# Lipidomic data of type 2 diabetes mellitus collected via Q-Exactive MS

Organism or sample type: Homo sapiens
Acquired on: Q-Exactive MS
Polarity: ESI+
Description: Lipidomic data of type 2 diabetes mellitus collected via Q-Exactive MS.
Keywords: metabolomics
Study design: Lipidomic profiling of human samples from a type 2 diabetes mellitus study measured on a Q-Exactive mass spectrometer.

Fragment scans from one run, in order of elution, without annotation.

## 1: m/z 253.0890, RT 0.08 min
59.0612 : 1.000
108.9267 : 0.240
116.9681 : 0.484
132.9630 : 0.074
168.9838 : 0.174
195.0361 : 0.477

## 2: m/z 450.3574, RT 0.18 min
50.0796 : 0.055
50.9878 : 0.069
55.0686 : 0.065
59.0612 : 0.514
60.0816 : 1.000
64.8856 : 0.064
149.0236 : 0.156
150.0265 : 0.095

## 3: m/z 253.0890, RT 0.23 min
59.0612 : 1.000
108.9269 : 0.252
116.9682 : 0.454
132.9628 : 0.098
150.9557 : 0.051
168.9839 : 0.172
195.0361 : 0.398

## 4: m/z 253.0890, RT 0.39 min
59.0612 : 1.000
108.9269 : 0.239
116.9682 : 0.458
132.9629 : 0.066
168.9838 : 0.150
195.0360 : 0.501

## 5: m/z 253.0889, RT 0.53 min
59.0612 : 1.000
108.9268 : 0.244
116.9681 : 0.429
126.9372 : 0.049
132.9630 : 0.062
168.9836 : 0.147
195.0360 : 0.450

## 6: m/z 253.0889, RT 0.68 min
59.0612 : 1.000
108.9269 : 0.243
116.9682 : 0.523
126.9371 : 0.053
132.9630 : 0.080
168.9839 : 0.151
195.0363 : 0.423

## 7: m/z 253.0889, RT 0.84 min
59.0612 : 1.000
108.9269 : 0.224
116.9682 : 0.418
132.9632 : 0.092
168.9839 : 0.140
195.0360 : 0.427

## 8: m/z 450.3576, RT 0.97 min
59.0612 : 0.500
60.0816 : 1.000
71.0865 : 0.064
96.9442 : 0.062
149.0233 : 0.257
154.0482 : 0.063
428.3458 : 0.074

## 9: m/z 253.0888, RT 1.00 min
59.0612 : 1.000
108.9267 : 0.218
116.9681 : 0.404
126.9369 : 0.046
132.9629 : 0.060
168.9839 : 0.139
195.0359 : 0.420

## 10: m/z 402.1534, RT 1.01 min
70.0531 : 0.167
83.0608 : 0.153
173.0206 : 0.097
212.0681 : 0.130
216.0631 : 0.050
241.0941 : 0.154
257.0893 : 0.047
331.1288 : 0.062
359.1314 : 0.050
374.1028 : 0.049
374.1470 : 1.000
375.1487 : 0.051
402.1522 : 0.145

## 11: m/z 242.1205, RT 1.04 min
64.9467 : 0.016
68.8786 : 0.015
98.9757 : 0.143
106.0654 : 0.257
116.9862 : 0.028
164.8366 : 0.016
242.1201 : 1.000

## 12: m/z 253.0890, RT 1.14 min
59.0612 : 1.000
108.9268 : 0.262
116.9682 : 0.463
132.9627 : 0.054
168.9840 : 0.164
195.0360 : 0.403

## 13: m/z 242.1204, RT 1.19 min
58.0660 : 0.028
98.0655 : 0.024
98.9757 : 0.182
106.0655 : 0.302
116.9861 : 0.043
140.0019 : 0.022
196.0776 : 0.031
214.0884 : 0.039
242.1204 : 1.000

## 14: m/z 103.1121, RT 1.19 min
53.0031 : 0.266
58.0659 : 0.231
59.0501 : 0.047
60.0452 : 0.131
60.0816 : 0.120
61.0292 : 1.000
62.9300 : 0.041
72.0815 : 0.085
74.0970 : 0.442

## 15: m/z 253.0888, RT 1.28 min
59.0611 : 1.000
92.0206 : 0.066
108.9268 : 0.279
116.9680 : 0.464
132.9629 : 0.103
168.9837 : 0.198
195.0360 : 0.341

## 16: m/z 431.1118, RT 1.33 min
90.9769 : 0.082
116.9681 : 1.000
134.9783 : 0.044
159.0541 : 0.044
195.0359 : 0.711
200.2144 : 0.040
210.0694 : 0.042
237.0823 : 0.675
338.3745 : 0.049

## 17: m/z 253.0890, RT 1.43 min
59.0612 : 1.000
108.9267 : 0.313
116.9681 : 0.546
126.9368 : 0.055
132.9628 : 0.106
150.9557 : 0.060
168.9837 : 0.197
193.0027 : 0.064
195.0361 : 0.422

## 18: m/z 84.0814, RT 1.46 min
51.9952 : 0.062
53.0030 : 1.000
55.0551 : 0.725
56.0584 : 0.056
67.9901 : 0.112
84.0813 : 0.801

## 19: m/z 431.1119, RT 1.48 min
116.9682 : 1.000
134.9786 : 0.060
195.0359 : 0.774
237.0827 : 0.845

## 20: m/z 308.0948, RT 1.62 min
114.0664 : 0.219
116.9681 : 0.745
195.0360 : 1.000

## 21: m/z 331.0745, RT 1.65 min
58.0659 : 0.056
85.0289 : 0.089
109.1013 : 0.050
116.9681 : 0.776
195.0360 : 1.000
254.0811 : 0.042
270.0753 : 0.098

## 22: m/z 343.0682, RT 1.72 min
89.0602 : 0.068
205.0236 : 0.040
223.0343 : 0.055
237.0495 : 1.000
268.9949 : 0.056
283.0102 : 0.080
301.0210 : 0.765
343.0678 : 0.765

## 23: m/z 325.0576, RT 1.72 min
99.0445 : 0.190
205.0236 : 0.246
249.1934 : 0.110
268.9947 : 1.000
283.0104 : 0.201

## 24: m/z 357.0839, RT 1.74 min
58.0659 : 0.097
59.0500 : 0.053
89.0601 : 0.070
114.0661 : 0.047
140.1432 : 0.052
237.0495 : 0.601
283.0104 : 0.043
301.0211 : 1.000
315.0378 : 0.063

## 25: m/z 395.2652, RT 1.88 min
57.0706 : 0.075
58.0659 : 0.069
234.1233 : 0.040
318.1808 : 0.532
319.1838 : 0.048
350.2069 : 1.000
351.2104 : 0.080
395.2674 : 0.109

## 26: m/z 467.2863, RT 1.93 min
57.0707 : 0.435
89.0603 : 0.069
181.0607 : 0.058
250.1186 : 0.048
282.1446 : 1.000
283.1480 : 0.042
348.1924 : 0.041
366.2018 : 0.788
367.2044 : 0.053
374.2438 : 0.116
450.2594 : 0.813
451.1642 : 0.049
451.2621 : 0.084

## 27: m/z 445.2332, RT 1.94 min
59.0612 : 1.000
60.0815 : 0.174
105.0702 : 0.126

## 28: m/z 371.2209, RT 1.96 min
57.0707 : 0.075
89.0602 : 0.068
105.0702 : 0.047
116.9682 : 0.431
195.0360 : 0.429
242.1050 : 0.068
243.0891 : 0.085
252.0894 : 0.045
326.1626 : 1.000
327.1664 : 0.068
329.0068 : 0.053
371.2191 : 0.066

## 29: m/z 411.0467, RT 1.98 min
57.0707 : 0.109
59.0611 : 0.045
60.0816 : 0.059
217.0177 : 1.000
318.1808 : 0.326
319.1847 : 0.128
350.2068 : 0.588
351.2103 : 0.203

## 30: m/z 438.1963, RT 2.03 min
57.0701 : 0.055
303.1891 : 0.085
376.2592 : 0.149
377.2620 : 1.000
378.2648 : 0.246
438.1942 : 0.044

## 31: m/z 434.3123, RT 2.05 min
59.0612 : 1.000
60.0816 : 0.054
302.1862 : 0.044
376.2590 : 0.437
434.3124 : 0.133

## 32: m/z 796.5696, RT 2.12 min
59.0499 : 0.044
89.0602 : 0.066
92.0213 : 0.044
293.1859 : 0.051
302.1849 : 0.069
376.2590 : 1.000
377.2620 : 0.105
421.3168 : 0.395
422.3211 : 0.042

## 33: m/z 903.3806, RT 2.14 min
283.0103 : 0.081
437.1935 : 0.121
487.1619 : 0.225
488.1654 : 0.207
489.1771 : 1.000
490.1802 : 0.080

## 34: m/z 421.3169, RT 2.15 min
57.0707 : 0.042
292.2015 : 0.045
293.1848 : 0.051
302.1858 : 0.101
376.2590 : 1.000
377.2622 : 0.103
421.3166 : 0.176

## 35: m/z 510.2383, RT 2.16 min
83.0486 : 0.156
89.0591 : 0.125
117.0101 : 0.183
147.0202 : 0.075
175.0152 : 0.216
181.0257 : 0.087
331.1301 : 0.519
377.0909 : 0.184
387.1924 : 0.228
409.1170 : 0.081
433.1537 : 0.409
465.1799 : 1.000
466.1832 : 0.096
510.2381 : 0.276

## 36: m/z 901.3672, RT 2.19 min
89.0602 : 0.140
133.0858 : 0.047
437.1930 : 0.131
487.1618 : 1.000
488.1657 : 0.081

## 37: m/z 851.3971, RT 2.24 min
59.0499 : 0.114
89.0602 : 0.102
437.1930 : 1.000
438.1967 : 0.083

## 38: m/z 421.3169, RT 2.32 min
57.0708 : 0.041
292.2014 : 0.044
302.1862 : 0.093
376.2590 : 1.000
377.2618 : 0.101
421.3170 : 0.202

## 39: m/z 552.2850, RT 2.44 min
59.0601 : 0.060
83.0485 : 0.079
117.0087 : 0.088
165.0312 : 0.104
175.0153 : 0.133
331.1302 : 0.360
377.0909 : 0.105
387.1926 : 0.149
395.1018 : 0.236
433.1535 : 0.133
451.1642 : 1.000
452.1684 : 0.066
496.2219 : 0.126
552.2852 : 0.120

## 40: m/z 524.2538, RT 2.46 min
83.0497 : 0.104
117.0101 : 0.080
147.0203 : 0.045
165.0309 : 0.104
175.0152 : 0.152
275.0674 : 0.059
331.1301 : 0.367
377.0905 : 0.104
387.1928 : 0.146
395.1012 : 0.217
433.1534 : 0.141
451.1641 : 1.000
452.1674 : 0.080

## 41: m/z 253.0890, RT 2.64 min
59.0612 : 1.000
108.9267 : 0.245
116.9681 : 0.510
132.9628 : 0.069
150.9549 : 0.044
168.9837 : 0.142
195.0361 : 0.406

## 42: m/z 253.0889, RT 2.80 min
59.0612 : 1.000
108.9268 : 0.213
116.9682 : 0.436
126.9371 : 0.045
132.9633 : 0.075
168.9839 : 0.148
195.0360 : 0.487

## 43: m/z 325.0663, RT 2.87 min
127.0124 : 0.085
154.0230 : 0.372
155.0260 : 0.101
157.0226 : 0.325
184.0521 : 0.122
185.0176 : 0.296
186.0493 : 0.887
187.0528 : 0.153
212.0472 : 0.120
214.0441 : 1.000
215.0477 : 0.191
223.1325 : 0.198
282.2792 : 0.126
325.0663 : 0.232

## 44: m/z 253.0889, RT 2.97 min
59.0612 : 1.000
69.0705 : 0.041
108.9269 : 0.267
116.9682 : 0.507
132.9627 : 0.071
168.9841 : 0.172
195.0361 : 0.447

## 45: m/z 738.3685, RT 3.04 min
86.0970 : 0.146
124.9998 : 0.076
184.0732 : 1.000
544.3400 : 0.237

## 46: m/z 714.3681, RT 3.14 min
86.0969 : 0.131
124.9997 : 0.068
184.0730 : 1.000
520.3392 : 0.239

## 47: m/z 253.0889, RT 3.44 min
59.0612 : 1.000
92.0216 : 0.074
108.9269 : 0.243
116.9682 : 0.516
132.9630 : 0.067
168.9840 : 0.183
195.0361 : 0.509

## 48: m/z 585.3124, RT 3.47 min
100.1125 : 0.105
116.9682 : 0.639
195.0361 : 1.000

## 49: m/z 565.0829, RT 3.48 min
89.0602 : 0.124
116.9682 : 0.606
118.9842 : 0.047
133.0856 : 0.050
195.0360 : 1.000
268.9489 : 0.063
310.9957 : 0.061
329.0075 : 0.093
371.0540 : 0.638
372.0561 : 0.043

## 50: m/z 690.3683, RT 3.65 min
86.0969 : 0.123
124.9998 : 0.057
184.0731 : 1.000
496.3394 : 0.239

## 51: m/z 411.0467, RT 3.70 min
59.0612 : 0.204
71.0862 : 0.047
95.0859 : 0.052
98.9845 : 0.068
155.0102 : 0.260
217.0177 : 1.000
393.2403 : 0.124

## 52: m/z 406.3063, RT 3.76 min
71.0863 : 0.059
73.0289 : 0.050
81.0703 : 0.044
83.0860 : 0.043
104.0710 : 0.610
128.0820 : 0.044
146.0922 : 1.000
149.0231 : 0.065
263.0853 : 0.070
304.2605 : 0.058
406.3040 : 0.784

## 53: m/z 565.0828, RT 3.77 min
89.0602 : 0.131
116.9682 : 0.617
133.0858 : 0.048
195.0360 : 1.000
268.9488 : 0.080
310.9965 : 0.050
329.0064 : 0.086
371.0540 : 0.746
547.3307 : 0.046

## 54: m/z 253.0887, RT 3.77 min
59.0612 : 1.000
108.9269 : 0.260
109.1014 : 0.043
116.9682 : 0.517
132.9632 : 0.109
168.9836 : 0.182
195.0361 : 0.412

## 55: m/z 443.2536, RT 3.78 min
59.0611 : 0.045
71.0862 : 0.043
81.0704 : 0.049
87.0213 : 0.046
92.0219 : 0.059
95.0859 : 0.045
136.0762 : 0.278
165.0549 : 0.204
182.0810 : 0.364
300.9960 : 0.047
361.0329 : 0.043
407.2756 : 1.000
408.2756 : 0.063
443.2547 : 0.640

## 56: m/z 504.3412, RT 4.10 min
56.0387 : 0.040
69.0703 : 0.030
71.0736 : 0.030
86.0970 : 0.721
92.0194 : 0.073
95.0858 : 0.035
124.9997 : 0.184
163.0151 : 0.200
181.0263 : 0.036
184.0741 : 0.071
445.2725 : 0.105
504.3444 : 1.000

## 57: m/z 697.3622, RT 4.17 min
57.0707 : 0.120
59.0612 : 0.352
60.0816 : 0.705
83.0497 : 0.171
147.1167 : 0.154
239.0459 : 0.059
337.0231 : 0.423
393.0859 : 0.243
469.1167 : 0.116
525.1801 : 0.460
581.2424 : 0.784
582.2452 : 0.105
637.3048 : 1.000
638.3083 : 0.154

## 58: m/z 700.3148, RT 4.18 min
527.1864 : 0.048
583.2481 : 0.081
639.3102 : 0.122
659.2866 : 1.000
660.2898 : 0.134

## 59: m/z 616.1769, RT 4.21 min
498.1498 : 0.273
499.1511 : 0.042
557.1636 : 0.464
558.1682 : 0.072
616.1761 : 1.000

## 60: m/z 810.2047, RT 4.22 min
156.1383 : 0.049
498.1494 : 0.118
557.1634 : 0.375
558.1657 : 0.055
616.1763 : 1.000
617.1781 : 0.126
810.2049 : 0.051
